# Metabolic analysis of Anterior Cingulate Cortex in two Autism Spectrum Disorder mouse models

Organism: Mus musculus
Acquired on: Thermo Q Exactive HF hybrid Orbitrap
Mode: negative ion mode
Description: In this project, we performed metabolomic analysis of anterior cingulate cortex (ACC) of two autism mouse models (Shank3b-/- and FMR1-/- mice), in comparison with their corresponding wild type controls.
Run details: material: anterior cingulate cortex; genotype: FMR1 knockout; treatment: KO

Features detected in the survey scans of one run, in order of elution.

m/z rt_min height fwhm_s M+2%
160.936 3.54 2.8e6 4 -
160.936 3.63 2.6e6 3 -
160.936 3.67 2.5e6 2 -
160.936 3.70 2.6e6 4 -
160.936 3.81 2.5e6 6 -
160.936 3.85 2.3e6 2 -
160.936 3.92 2.4e6 3 -
160.936 4.02 3.7e6 12 -
160.936 4.20 2.9e6 9 -
160.936 4.33 2.6e6 1 -
160.936 4.36 2.7e6 4 -
160.936 4.48 2.8e6 6 -
117.929 4.73 1.9e6 104 -
164.072 4.75 1.0e7 13 -
160.936 4.75 4.8e6 15 -
160.936 4.80 4.8e6 4 -
160.936 4.84 4.8e6 6 -
160.936 4.96 4.6e6 4 -
160.936 5.00 4.7e6 2 -
160.936 5.02 4.6e6 1 -
160.936 5.04 4.6e6 1 -
160.936 5.07 4.8e6 2 -
160.936 5.13 5.2e6 6 -
160.936 5.29 5.5e6 7 -
160.936 5.47 5.8e6 13 -
116.929 5.47 1.4e7 24 -
159.940 6.13 1.8e6 112 -
116.929 6.15 1.4e7 24 -
160.936 6.15 7.1e6 97 -
117.929 6.15 1.6e6 516 -
203.083 6.15 8.4e6 6 1
116.929 6.93 1.2e7 7 -
116.929 7.01 1.3e7 14 -
116.929 7.27 1.2e7 5 -
116.929 7.32 1.3e7 3 -
160.936 7.34 7.0e6 68 -
116.929 7.37 1.2e7 2 -
115.921 7.84 1.1e7 125 -
121.030 7.85 1.5e6 7 -
115.921 8.02 1.2e7 11 -
116.929 8.35 1.2e7 23 -
200.859 8.92 4.0e6 295 -
116.929 8.94 1.5e7 81 -
160.936 8.94 8.8e6 40 -
1239.619 8.94 5.1e6 5 -
1239.368 8.94 4.0e6 5 -
1240.120 8.94 3.6e6 5 -
1239.118 8.94 1.6e6 5 -
159.940 8.94 2.3e6 320 -
130.945 8.94 2.1e6 211 -
1240.371 8.95 2.4e6 5 -
149.061 8.97 1.9e7 4 -
160.936 9.09 7.2e6 24 -
115.921 9.72 1.9e7 110 -
160.936 9.72 8.2e6 77 -
116.929 9.79 1.2e7 6 -
116.929 10.46 1.1e7 31 -
130.945 10.65 2.0e6 8 -
143.108 10.78 1.5e6 6 -
242.177 10.82 4.2e6 4 -
115.921 10.89 1.8e7 64 -
116.929 10.89 1.1e7 10 -
130.945 10.89 2.0e6 11 -
130.945 11.09 2.2e6 14 -
116.929 11.12 1.2e7 53 -
143.108 11.33 3.5e6 4 -
351.218 11.34 1.3e6 4 -
351.218 11.48 2.8e6 4 -
315.197 11.48 1.9e6 4 3
333.208 11.48 1.7e6 4 3
353.234 11.52 5.4e6 4 3
239.068 11.65 3.3e6 4 -
293.177 11.90 7.2e6 3 2
236.106 11.90 2.9e6 3 -
221.155 11.90 1.4e6 3 -
130.945 11.94 2.9e6 47 -
130.945 11.97 5.3e6 1 -
116.929 11.97 1.5e7 161 -
160.936 11.97 9.8e6 85 -
159.940 11.97 2.5e6 160 -
118.925 11.97 1.8e6 29 -
100.934 11.98 3.2e6 14 -
374.245 11.98 6.0e7 4 3
506.197 11.98 1.5e6 4 8
434.267 11.99 9.7e6 4 4
216.854 12.05 4.7e6 96 -
142.925 12.05 3.6e6 326 -
134.895 12.05 2.9e6 247 -
204.943 12.05 1.8e6 329 -
445.187 12.08 6.5e7 5 5
431.172 12.08 1.6e6 4 5
157.124 12.13 3.4e7 3 -
223.029 12.22 7.0e6 4 -
239.060 12.22 3.6e6 4 -
160.936 12.25 9.0e6 9 -
174.952 12.26 1.5e6 35 -
115.921 12.31 3.3e7 144 -
218.032 12.31 7.8e6 18 -
219.028 12.31 6.2e6 19 -
158.940 12.31 4.2e6 14 -
